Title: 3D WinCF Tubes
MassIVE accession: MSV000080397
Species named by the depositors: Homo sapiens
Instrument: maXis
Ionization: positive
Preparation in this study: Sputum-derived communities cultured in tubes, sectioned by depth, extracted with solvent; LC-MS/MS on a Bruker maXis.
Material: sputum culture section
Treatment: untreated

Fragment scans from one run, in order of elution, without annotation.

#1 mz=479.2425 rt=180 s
mz | int
475.2592 | 10
472.2556 | 13
440.2090 | 23
438.2357 | 13
410.2450 | 14
395.2443 | 11
393.4442 | 11
384.1914 | 12
383.1897 | 29
359.1871 | 16
355.2190 | 15
353.2215 | 26
349.1717 | 11
325.1511 | 23
308.1428 | 24
292.1358 | 14
290.1190 | 22
286.2387 | 11
286.1401 | 100
252.1163 | 19
251.1130 | 37
183.1449 | 15
183.0769 | 11
173.0927 | 41
171.0754 | 33
155.0811 | 30
144.0662 | 11
143.0813 | 12
136.8342 | 11
132.0995 | 11
127.0834 | 27
120.0823 | 12
117.0727 | 19
116.0683 | 56
110.0688 | 26
106.0697 | 11

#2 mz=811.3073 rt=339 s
mz | int
705.9462 | 8
677.8787 | 8
636.1027 | 8
580.1211 | 9
569.0663 | 8
560.0685 | 8
523.0060 | 10
474.0165 | 8
443.8570 | 8
441.9075 | 11
435.1347 | 7
435.0186 | 9
428.1304 | 9
427.1346 | 18
426.1392 | 48
425.1360 | 100
422.4362 | 8
410.1673 | 8
409.1611 | 11
409.0971 | 8
402.2506 | 10
401.4098 | 12
401.1987 | 9
393.1881 | 10
372.9351 | 7
351.1471 | 8
348.1214 | 8
340.6623 | 8
320.9844 | 8
300.2879 | 11
208.0008 | 10
200.0872 | 10
184.0685 | 11
176.0652 | 11
149.0258 | 8
129.0647 | 8

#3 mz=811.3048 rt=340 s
mz | int
808.3943 | 10
667.0634 | 9
587.9706 | 14
583.7797 | 9
580.1639 | 11
552.9636 | 10
549.5099 | 10
549.1744 | 10
540.0263 | 10
536.1345 | 8
522.2740 | 8
506.0917 | 9
441.9685 | 12
441.6942 | 9
434.8609 | 10
430.9729 | 9
427.1375 | 22
426.8889 | 9
426.1377 | 27
425.1991 | 13
425.1349 | 100
415.2312 | 13
409.1611 | 11
405.1141 | 13
404.0185 | 11
394.9439 | 9
377.9305 | 9
369.2090 | 9
314.0487 | 13
299.1624 | 11
202.0857 | 9
184.0709 | 32
162.2031 | 11
162.0512 | 12
156.9100 | 11
140.0690 | 10

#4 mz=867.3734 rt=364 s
mz | int
797.1411 | 5
755.6304 | 5
723.5579 | 4
709.7220 | 5
699.1489 | 4
680.9457 | 4
586.9877 | 4
542.2459 | 5
535.8767 | 4
524.4524 | 6
521.4612 | 4
518.9630 | 5
481.8982 | 5
477.0984 | 4
456.1521 | 5
455.1646 | 12
454.2296 | 5
454.1653 | 21
453.2192 | 9
453.1667 | 100
445.8021 | 5
438.1985 | 6
437.2331 | 5
437.1891 | 12
418.8360 | 5
355.1703 | 4
350.7149 | 4
325.2400 | 4
302.0748 | 4
301.1289 | 4
278.9480 | 5
240.2950 | 7
220.0363 | 8
207.0070 | 5
175.0326 | 9
140.0714 | 4

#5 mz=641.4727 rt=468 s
mz | int
639.4061 | 4
638.4665 | 4
606.3425 | 4
566.4235 | 3
518.9498 | 3
492.2141 | 4
471.3586 | 3
410.3486 | 4
394.3795 | 5
367.2296 | 4
357.1589 | 5
349.1831 | 4
346.2465 | 6
345.2368 | 18
344.2229 | 19
344.1495 | 4
343.6629 | 3
343.2213 | 100
342.7128 | 3
341.2497 | 5
341.1880 | 4
337.2039 | 4
323.2559 | 5
321.2730 | 4
321.2340 | 9
311.3002 | 6
239.1841 | 3
186.0794 | 4
184.0716 | 6
176.0600 | 4
169.1084 | 5
166.0615 | 5
140.0692 | 3
133.0816 | 4
132.0722 | 5
97.0938 | 4

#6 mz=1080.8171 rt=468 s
mz | int
981.5321 | 10
810.4989 | 8
788.6616 | 8
785.5755 | 10
784.5673 | 19
783.5638 | 77
783.4059 | 8
782.6528 | 13
782.5640 | 100
782.1990 | 9
781.6298 | 12
781.5502 | 32
780.5474 | 42
779.4994 | 9
779.3740 | 9
758.6505 | 9
738.6567 | 8
727.6763 | 9
725.6043 | 14
725.4955 | 9
723.5192 | 17
723.4869 | 9
671.5021 | 14
665.4657 | 10
663.4471 | 11
598.5018 | 9
594.5789 | 10
576.5932 | 12
510.1479 | 8
401.1710 | 9
367.0582 | 11
322.2458 | 8
321.2339 | 11
264.2660 | 9
244.1998 | 12
86.0962 | 15

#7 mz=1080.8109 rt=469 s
mz | int
865.4050 | 12
810.5041 | 12
794.0350 | 11
793.2006 | 15
788.6220 | 12
785.5736 | 23
785.1536 | 12
784.5945 | 25
784.5104 | 12
783.5703 | 43
782.7992 | 11
782.6713 | 18
782.5693 | 100
781.6111 | 27
780.5481 | 42
779.5182 | 11
779.3547 | 14
760.1455 | 11
726.5632 | 11
724.4813 | 11
723.4863 | 18
699.2910 | 11
666.5143 | 13
593.2075 | 11
564.4189 | 11
506.3652 | 12
502.2894 | 13
485.1739 | 16
483.1530 | 11
481.2368 | 10
395.2522 | 12
384.2522 | 13
350.0713 | 13
264.2662 | 12
184.0691 | 11
175.1300 | 10

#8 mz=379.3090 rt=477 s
mz | int
379.3087 | 100
377.2589 | 3
360.3596 | 6
332.3485 | 3
322.3502 | 4
317.2879 | 4
312.3289 | 4
270.1247 | 5
264.2758 | 5
259.2393 | 3
258.1810 | 3
246.9913 | 3
196.0977 | 4
195.0884 | 12
187.1086 | 5
184.0698 | 5
183.0790 | 3
182.0820 | 14
181.0752 | 4
176.0627 | 5
167.1958 | 7
166.0616 | 6
154.0744 | 4
149.0600 | 4
134.0604 | 3
131.0530 | 4
131.0257 | 4
126.0652 | 4
125.1006 | 5
125.0028 | 4
121.0954 | 3
119.0825 | 5
109.0987 | 4
100.0723 | 4
90.9988 | 6
85.0243 | 4

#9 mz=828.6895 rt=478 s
mz | int
826.6287 | 7
826.1030 | 6
811.6942 | 6
808.5740 | 5
778.4457 | 5
739.5002 | 5
689.7729 | 5
689.6450 | 8
688.6248 | 7
670.6444 | 5
663.0349 | 5
650.6377 | 7
648.6298 | 5
646.6148 | 5
633.6289 | 6
632.6085 | 5
631.6237 | 6
630.6235 | 9
606.5191 | 5
599.4898 | 5
575.4819 | 5
566.5486 | 7
551.5049 | 8
551.2828 | 7
431.7043 | 6
407.3182 | 7
339.3540 | 6
294.2833 | 5
282.2817 | 10
265.2672 | 9
264.2672 | 12
225.2392 | 5
185.0765 | 7
184.0714 | 100
146.9800 | 5
88.8854 | 5

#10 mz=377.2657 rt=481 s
mz | int
375.2921 | 42
375.2343 | 26
349.2796 | 45
337.2112 | 20
332.2613 | 39
331.0630 | 26
321.2943 | 32
321.2409 | 24
316.2969 | 28
314.1229 | 35
308.2318 | 23
305.0883 | 47
265.1553 | 35
264.2724 | 28
252.8109 | 44
225.0958 | 20
219.1910 | 50
195.0856 | 30
194.9551 | 31
184.0700 | 38
183.0869 | 40
182.1145 | 47
182.0843 | 100
175.0853 | 22
154.0718 | 29
148.1245 | 46
122.0773 | 41
105.0689 | 50
86.0981 | 50

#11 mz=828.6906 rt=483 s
mz | int
811.7015 | 12
810.6989 | 9
795.3309 | 8
773.5084 | 11
758.4926 | 6
689.6438 | 12
687.4312 | 7
685.4233 | 8
648.6190 | 6
643.5505 | 9
631.6291 | 11
630.6137 | 19
619.6382 | 7
582.4849 | 8
552.4927 | 7
551.4883 | 12
533.9239 | 8
478.3344 | 10
441.1271 | 6
420.1723 | 6
408.2177 | 6
366.3734 | 6
337.1934 | 9
314.2713 | 10
289.2581 | 6
283.2814 | 6
266.2737 | 6
264.2665 | 30
247.2414 | 8
204.0855 | 15
185.1047 | 7
184.0720 | 100
149.1329 | 7
132.1203 | 9
126.0497 | 8
121.0977 | 9

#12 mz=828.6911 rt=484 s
mz | int
828.6810 | 7
811.7011 | 8
741.4923 | 7
698.4676 | 7
697.4645 | 9
689.6580 | 10
689.6420 | 10
688.5005 | 8
687.6434 | 9
686.5563 | 9
652.6327 | 9
649.6334 | 10
631.6254 | 8
630.6201 | 11
616.5975 | 8
600.4839 | 7
552.1801 | 7
551.5132 | 7
529.1807 | 8
462.4082 | 10
342.9048 | 8
339.2922 | 7
327.2839 | 7
308.2603 | 9
286.0452 | 8
283.0184 | 12
265.2816 | 14
264.2681 | 42
263.9789 | 7
260.1078 | 7
252.2714 | 8
186.0743 | 9
184.0711 | 100
169.1992 | 8
126.0520 | 7
125.1252 | 7

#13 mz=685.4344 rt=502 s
mz | int
685.4396 | 29
609.3953 | 5
608.3897 | 4
548.5012 | 4
547.5417 | 4
547.4655 | 5
513.3402 | 4
486.2952 | 4
408.9521 | 5
389.2207 | 4
369.3312 | 5
359.2579 | 4
355.2726 | 8
354.2711 | 23
353.2669 | 100
353.1389 | 4
352.8849 | 4
351.1208 | 4
336.1641 | 4
313.2725 | 4
285.0535 | 5
284.2552 | 4
282.2799 | 6
269.1157 | 5
266.1271 | 4
265.2522 | 5
261.0954 | 4
237.2172 | 4
232.8288 | 4
224.2405 | 4
215.1744 | 5
187.8977 | 6
184.0721 | 18
164.0081 | 4
97.0643 | 4
81.0696 | 5

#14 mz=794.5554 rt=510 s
mz | int
739.4658 | 10
737.5219 | 10
658.4307 | 8
652.5449 | 17
651.5374 | 14
649.5123 | 10
636.5250 | 13
635.5192 | 8
618.5105 | 8
617.5144 | 27
613.4709 | 7
607.5640 | 11
606.5569 | 23
605.5515 | 21
536.4335 | 12
535.4346 | 14
496.3965 | 8
495.4032 | 14
421.2809 | 8
341.3022 | 24
340.2945 | 9
338.2671 | 8
331.2223 | 7
277.2245 | 10
259.2052 | 10
195.0027 | 13
185.1288 | 11
185.0909 | 11
185.0710 | 12
184.0729 | 100
164.0072 | 12
163.1515 | 9
146.9838 | 13
140.0621 | 10
113.1302 | 8
93.0660 | 9

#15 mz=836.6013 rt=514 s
mz | int
836.6091 | 13
834.5907 | 7
819.5855 | 6
818.5978 | 5
801.5824 | 8
782.5739 | 4
781.5800 | 4
778.6114 | 4
736.5409 | 4
718.4970 | 8
713.4828 | 4
655.5916 | 4
653.6285 | 4
652.5991 | 4
605.5649 | 4
599.4802 | 4
579.5338 | 5
578.5214 | 8
577.5195 | 16
483.2454 | 4
451.8589 | 5
412.2599 | 4
386.3090 | 4
308.0994 | 4
268.1094 | 4
221.1468 | 4
207.9953 | 7
193.2050 | 5
185.0725 | 11
184.0718 | 100
168.0658 | 6
151.1081 | 5
146.9783 | 8
124.9978 | 4
99.1200 | 4
86.0981 | 4

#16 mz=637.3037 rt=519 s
mz | int
637.3017 | 30
635.4420 | 8
583.2747 | 14
583.2434 | 19
582.2487 | 46
581.2433 | 100
581.0225 | 7
527.1961 | 9
526.1860 | 8
525.1784 | 45
495.4394 | 9
469.1209 | 9
431.1430 | 9
414.0379 | 8
395.0791 | 7
394.0901 | 13
393.0849 | 36
341.2942 | 7
339.0447 | 8
338.0226 | 10
337.0226 | 36
283.1090 | 9
272.2298 | 8
271.2221 | 7
265.2917 | 8
239.0399 | 16
226.8592 | 8
189.1592 | 9
187.0054 | 8
176.0628 | 13
173.1288 | 8
159.1042 | 7
147.1144 | 16
137.1392 | 8
117.0930 | 11
115.0712 | 7

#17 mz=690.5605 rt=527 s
mz | int
688.6728 | 4
612.4976 | 5
553.5280 | 7
552.5278 | 15
551.5673 | 7
551.5161 | 11
550.5161 | 24
549.4841 | 9
548.4833 | 6
547.4723 | 5
509.4545 | 5
436.3599 | 4
394.8977 | 4
393.2495 | 5
377.1437 | 5
363.3891 | 4
339.2900 | 4
327.2948 | 5
313.2703 | 5
282.2755 | 8
281.2644 | 4
266.2933 | 6
243.9985 | 5
237.2257 | 5
208.1102 | 6
186.0743 | 8
185.1211 | 6
185.0785 | 13
184.0716 | 100
181.0996 | 4
168.0608 | 5
167.0213 | 4
163.1518 | 4
152.8925 | 4
128.1362 | 5
123.1143 | 5

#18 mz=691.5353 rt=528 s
mz | int
669.3926 | 7
575.5088 | 7
555.2062 | 8
553.5336 | 12
552.5328 | 33
551.5118 | 16
550.5137 | 43
549.4844 | 14
538.5134 | 9
523.4769 | 12
426.3397 | 8
422.2286 | 7
340.3694 | 9
337.2154 | 8
326.2704 | 9
311.2604 | 9
309.1578 | 8
299.2644 | 7
284.7019 | 8
264.2663 | 7
239.2275 | 8
239.1752 | 9
237.2209 | 10
193.1168 | 8
185.0754 | 25
184.0721 | 100
155.1424 | 9
139.9494 | 8
127.1457 | 9
127.1143 | 7
125.0007 | 9
123.1098 | 9
122.8827 | 9
111.1096 | 9
108.0094 | 8
95.0839 | 8

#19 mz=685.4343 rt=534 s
mz | int
685.4318 | 100
682.7573 | 8
667.1609 | 9
666.4525 | 9
658.8586 | 9
627.4050 | 14
609.4019 | 9
552.9823 | 10
552.3211 | 10
549.3188 | 8
543.5197 | 8
521.5111 | 8
517.3973 | 8
496.2737 | 17
457.3129 | 11
457.2789 | 9
433.2126 | 9
409.2698 | 8
403.2796 | 13
378.0310 | 9
364.2628 | 8
327.2615 | 11
308.2944 | 9
305.8177 | 9
264.2560 | 8
261.1501 | 9
233.2203 | 10
185.0881 | 9
184.0719 | 90
175.0326 | 10
161.1263 | 8
151.0688 | 11
143.1038 | 8
140.0604 | 10
98.0500 | 8
93.0698 | 10

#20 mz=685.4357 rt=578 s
mz | int
685.4349 | 100
667.6904 | 6
642.4609 | 4
619.2944 | 5
613.2886 | 5
609.4547 | 5
608.4099 | 5
607.4541 | 5
605.4470 | 5
572.6666 | 5
553.3350 | 7
552.3428 | 5
547.4572 | 4
509.3714 | 5
497.2654 | 5
471.8983 | 5
439.2247 | 5
389.7664 | 5
351.2113 | 5
339.2940 | 8
295.2216 | 5
294.2797 | 5
283.2710 | 5
278.2116 | 5
277.2178 | 5
240.2706 | 6
239.2456 | 5
229.1522 | 5
227.1248 | 5
163.1413 | 5
160.0558 | 5
149.1292 | 4
120.9668 | 6
95.0848 | 6
95.0479 | 4
79.0491 | 7

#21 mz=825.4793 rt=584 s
mz | int
825.4855 | 18
823.6055 | 17
767.5141 | 10
764.4826 | 13
756.5438 | 24
749.5404 | 10
709.4956 | 10
698.4865 | 11
685.6028 | 20
666.4767 | 11
648.6259 | 17
641.5599 | 11
641.5117 | 11
639.5254 | 12
630.6199 | 15
551.4044 | 13
375.3349 | 13
337.2664 | 10
323.9942 | 10
306.9784 | 21
305.9795 | 43
305.2831 | 10
303.9778 | 11
289.9820 | 17
264.2657 | 39
252.2711 | 16
186.0823 | 13
185.0753 | 12
184.0723 | 100
171.1024 | 11
166.0914 | 13
163.0907 | 10
151.1033 | 10
128.1406 | 11
102.0869 | 11
61.9672 | 12

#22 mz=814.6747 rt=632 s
mz | int
812.6025 | 11
812.5217 | 5
811.6019 | 5
810.8503 | 4
810.5960 | 5
752.5220 | 5
635.6198 | 4
634.6122 | 6
627.5293 | 4
626.5185 | 4
617.6089 | 8
616.5993 | 9
604.6033 | 6
575.5010 | 4
531.3695 | 4
468.2739 | 4
441.1811 | 5
392.0029 | 4
371.3723 | 5
282.2773 | 8
266.2800 | 4
265.2721 | 8
264.2673 | 16
252.2687 | 7
250.2605 | 5
248.2425 | 5
247.2469 | 4
243.2348 | 4
207.9995 | 6
195.1246 | 4
185.0742 | 7
184.0716 | 100
176.1972 | 4
148.8465 | 4
146.9803 | 5
49.9998 | 5

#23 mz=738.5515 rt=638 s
mz | int
738.5497 | 100
736.5297 | 6
736.4606 | 7
735.5820 | 16
735.4739 | 9
728.3383 | 6
697.4919 | 7
696.5208 | 6
683.4459 | 8
666.5116 | 7
600.4993 | 6
599.4957 | 19
597.4952 | 6
575.4993 | 6
556.5115 | 6
537.3893 | 5
393.2446 | 7
374.4273 | 6
361.2818 | 7
339.2889 | 6
313.2697 | 11
297.1175 | 6
263.2466 | 5
239.2359 | 12
221.2242 | 5
186.0866 | 6
185.0711 | 14
184.0719 | 37
183.0821 | 6
175.1280 | 8
174.8755 | 5
164.0072 | 9
146.9776 | 10
120.9686 | 7
117.0911 | 6
89.1050 | 5

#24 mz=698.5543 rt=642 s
mz | int
696.7277 | 9
695.6342 | 25
695.4375 | 9
683.4378 | 11
660.0428 | 9
631.0785 | 11
627.3735 | 9
597.4755 | 10
576.6307 | 10
570.5131 | 10
545.3934 | 10
518.4755 | 14
516.4797 | 10
459.2746 | 11
339.2927 | 9
337.2648 | 9
327.3348 | 10
311.3244 | 13
311.2901 | 23
310.2100 | 9
300.2842 | 10
292.2946 | 12
283.2841 | 13
282.3214 | 11
264.3271 | 11
264.2697 | 15
263.2455 | 9
262.8747 | 10
252.2630 | 14
226.9455 | 9
191.1406 | 9
184.0708 | 100
175.1246 | 11
151.0150 | 9
125.0937 | 10
121.1083 | 13

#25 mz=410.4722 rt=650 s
mz | int
410.4719 | 100
394.3920 | 7
394.1709 | 5
375.2195 | 6
366.2061 | 7
352.3034 | 6
348.1629 | 9
343.2361 | 9
336.3217 | 10
317.2421 | 6
281.1909 | 7
278.1060 | 6
270.3112 | 8
243.2847 | 10
225.1737 | 5
201.0758 | 6
187.0735 | 7
186.2227 | 12
184.0703 | 9
150.0593 | 4
148.0836 | 8
136.0844 | 7
106.0740 | 10
104.9998 | 8
89.0578 | 10

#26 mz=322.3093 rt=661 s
mz | int
322.3101 | 100
320.2878 | 7
320.1687 | 10
302.2523 | 7
294.1340 | 7
281.1281 | 8
265.1303 | 14
263.1531 | 6
261.1254 | 6
236.0990 | 7
215.1112 | 12
213.1145 | 9
212.1041 | 8
201.7702 | 10
123.9585 | 7
121.1001 | 14
110.0562 | 9
107.0551 | 13
97.0471 | 5

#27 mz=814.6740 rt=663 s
mz | int
811.6206 | 13
811.5325 | 10
810.5944 | 10
753.5396 | 18
751.5117 | 11
656.6237 | 16
634.6188 | 26
632.4708 | 12
631.4913 | 12
630.5575 | 13
620.6086 | 10
605.6060 | 11
605.5543 | 12
559.5300 | 10
506.3496 | 14
506.2691 | 12
495.3700 | 11
452.4056 | 10
412.4106 | 11
373.2900 | 12
265.2744 | 13
264.2701 | 31
261.9100 | 13
261.1738 | 11
251.2593 | 13
245.9204 | 10
207.9931 | 12
193.1200 | 10
185.0720 | 17
184.0722 | 100
146.9793 | 30
134.1599 | 9
124.9388 | 10
113.0926 | 10
87.0974 | 11
86.0929 | 14

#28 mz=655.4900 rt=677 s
mz | int
655.4881 | 100
652.5791 | 15
618.4897 | 15
600.4987 | 17
597.5115 | 18
590.4777 | 15
589.5318 | 29
589.4814 | 19
588.5178 | 33
553.0634 | 17
379.3358 | 15
375.1620 | 16
370.3913 | 15
369.3973 | 19
353.2184 | 16
344.3199 | 17
332.2911 | 14
327.2840 | 15
310.2705 | 14
299.2527 | 15
266.2739 | 17
264.2924 | 19
264.2665 | 20
250.2483 | 15
247.2385 | 17
223.1144 | 16
216.9165 | 17
210.9936 | 15
197.1098 | 18
176.1210 | 15
176.0618 | 16
175.1620 | 15
133.1002 | 21
115.0857 | 20
104.0021 | 18
97.0979 | 21

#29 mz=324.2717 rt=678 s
mz | int
324.2720 | 100
312.1323 | 7
296.1894 | 6
277.1685 | 9
265.1395 | 11
255.1333 | 10
240.1630 | 10
238.1770 | 13
230.8800 | 9
223.0785 | 9
201.1011 | 10
199.0933 | 5
196.1117 | 11
188.1162 | 13
181.0914 | 9
175.0869 | 9
127.0399 | 13
126.0385 | 12
112.0188 | 45
100.0166 | 7
99.0092 | 7
72.9076 | 10
48.9914 | 17

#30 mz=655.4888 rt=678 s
mz | int
655.4882 | 100
645.6348 | 9
610.3489 | 15
590.5438 | 10
589.5396 | 9
588.5792 | 8
588.5278 | 12
583.1710 | 8
580.0931 | 8
495.4305 | 8
486.2392 | 8
437.3441 | 9
377.3248 | 9
366.3733 | 8
339.2853 | 9
328.3274 | 8
319.2278 | 9
315.0223 | 8
311.2865 | 8
298.2731 | 8
286.1425 | 8
283.2844 | 8
282.2735 | 14
277.2181 | 9
264.2665 | 13
246.0582 | 8
244.9213 | 8
212.0979 | 12
191.1823 | 10
180.0896 | 12
176.1076 | 9
162.0540 | 9
147.0476 | 8
134.0121 | 10
117.0909 | 10
80.9481 | 11

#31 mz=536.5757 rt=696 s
mz | int
536.5758 | 100
534.5605 | 6
416.0384 | 8
360.0315 | 4
359.0255 | 7
344.9778 | 6
326.9586 | 4
301.1877 | 5
301.0520 | 7
300.0584 | 8
299.0624 | 20
285.3019 | 8
285.0122 | 4
284.3205 | 5
284.2948 | 12
283.2821 | 4
282.3115 | 7
282.2755 | 19
282.0440 | 6
281.2866 | 5
281.0937 | 5
281.0488 | 11
266.9126 | 5
264.2706 | 4
256.2625 | 5
253.2662 | 5
250.2535 | 5
249.1263 | 5
239.1010 | 5
167.0511 | 5
150.0371 | 4
149.0412 | 10
147.0665 | 4
91.9722 | 4
87.0933 | 5
86.8968 | 4

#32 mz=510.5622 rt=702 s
mz | int
510.5583 | 40
508.6733 | 10
508.5760 | 100
508.2475 | 10
493.5616 | 9
492.5243 | 11
491.7040 | 10
490.5234 | 11
488.4827 | 12
476.0414 | 9
464.5357 | 10
462.0668 | 9
425.8192 | 12
414.6901 | 10
410.3941 | 9
307.7199 | 12
298.3011 | 12
287.2943 | 10
284.3320 | 19
283.2685 | 9
282.3106 | 11
282.2824 | 10
260.2972 | 13
256.2639 | 15
255.2259 | 18
254.2863 | 9
227.2550 | 11
213.1099 | 12
206.8877 | 13
201.1719 | 13
155.0065 | 9
147.1178 | 11
117.0631 | 15
101.0593 | 10
87.9752 | 9
80.9465 | 11

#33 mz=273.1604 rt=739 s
mz | int
254.2521 | 15
254.1538 | 21
243.0868 | 14
233.1061 | 15
232.1056 | 23
231.1828 | 14
231.1271 | 22
230.1383 | 91
225.1029 | 16
223.1177 | 19
218.0955 | 14
213.2378 | 13
202.1347 | 15
195.1391 | 15
191.0976 | 15
189.1132 | 15
174.0958 | 28
173.0952 | 15
172.1006 | 22
171.0632 | 16
166.0724 | 15
164.1031 | 16
158.0533 | 21
157.0631 | 22
156.0528 | 18
151.0939 | 19
150.0606 | 17
149.0677 | 25
148.0849 | 100
147.0962 | 20
147.0769 | 18
138.9075 | 14
132.0636 | 19
124.0825 | 17
121.0717 | 19
107.0593 | 15

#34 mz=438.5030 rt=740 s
mz | int
438.5065 | 100
436.4354 | 9
434.1460 | 4
403.2097 | 8
385.4355 | 12
371.1652 | 12
364.1551 | 6
337.1323 | 6
327.2234 | 8
320.1564 | 11
312.1437 | 7
310.3096 | 9
309.0502 | 6
287.9317 | 10
271.3260 | 9
270.3184 | 9
269.9917 | 6
268.3023 | 7
256.2180 | 5
247.1733 | 7
242.2786 | 8
239.1451 | 7
233.0181 | 8
214.2579 | 6
202.1602 | 8
187.0005 | 8
176.0659 | 15
164.0216 | 9
162.0457 | 9
154.0799 | 12
147.0114 | 10
130.0677 | 6
115.0821 | 7
107.9683 | 11
104.0051 | 10
90.9725 | 8

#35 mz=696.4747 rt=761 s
mz | int
694.6202 | 27
693.5433 | 4
692.7101 | 4
655.0229 | 5
640.4952 | 4
635.5369 | 6
631.5940 | 5
574.5095 | 4
562.5044 | 14
562.2646 | 7
561.5023 | 50
560.4996 | 100
559.7726 | 5
559.1097 | 4
551.4789 | 4
545.9841 | 4
542.4828 | 4
501.8490 | 4
480.4004 | 4
436.9449 | 4
415.2277 | 4
394.2377 | 6
322.0826 | 6
311.2933 | 4
310.2910 | 5
295.2867 | 6
265.2818 | 5
254.2418 | 7
187.1277 | 6
179.9855 | 4
158.0178 | 4
157.9928 | 4
145.9935 | 5
141.1654 | 6
125.1273 | 5
124.1131 | 6

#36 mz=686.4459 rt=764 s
mz | int
684.5934 | 12
683.7321 | 13
626.5005 | 11
619.5267 | 18
610.5519 | 9
571.4801 | 16
571.0097 | 10
561.5050 | 29
560.5026 | 100
558.5005 | 9
555.3058 | 9
550.4867 | 10
523.4673 | 12
515.4797 | 12
511.4167 | 10
492.5643 | 9
484.4542 | 10
445.4055 | 11
418.9884 | 9
414.2250 | 10
407.1590 | 9
400.7664 | 9
379.1157 | 10
376.9359 | 13
362.0229 | 9
339.2452 | 11
339.1829 | 12
336.3633 | 12
327.2198 | 11
307.1624 | 16
284.1259 | 11
277.2519 | 10
264.2669 | 19
215.0559 | 13
133.0867 | 13
85.0759 | 14

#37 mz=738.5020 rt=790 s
mz | int
738.4968 | 56
697.4656 | 22
696.4727 | 17
695.4698 | 28
601.5098 | 36
600.5099 | 16
599.5474 | 14
599.4988 | 34
598.4827 | 14
597.4867 | 13
577.6859 | 10
577.5602 | 14
577.5204 | 13
576.4954 | 23
575.5001 | 19
542.4854 | 9
496.4297 | 10
413.1999 | 11
405.9624 | 11
340.2950 | 10
337.2728 | 11
252.0904 | 9
230.1430 | 13
226.9561 | 18
208.0026 | 11
186.0744 | 12
185.0731 | 23
184.0715 | 100
164.0081 | 52
163.0522 | 9
137.1292 | 11
120.9628 | 30
116.0389 | 10
107.0793 | 11
105.0687 | 11
73.0687 | 12

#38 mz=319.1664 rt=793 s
mz | int
319.1674 | 100
317.1896 | 10
302.1463 | 11
279.1458 | 18
278.1412 | 33
271.1098 | 8
264.1241 | 10
263.1224 | 10
262.1111 | 17
261.1544 | 11
238.1101 | 10
237.1145 | 42
236.1076 | 34
224.0879 | 9
218.1100 | 10
216.1212 | 10
213.1117 | 38
211.0963 | 11
200.1409 | 12
197.0895 | 9
191.8099 | 8
190.0766 | 11
177.1145 | 9
165.0752 | 10
155.8839 | 8
150.1058 | 13
145.0730 | 12
141.8445 | 13
135.1078 | 12
134.0746 | 10
134.0539 | 11
125.0785 | 10
109.0762 | 8
108.0612 | 12
107.0551 | 9
94.0624 | 12
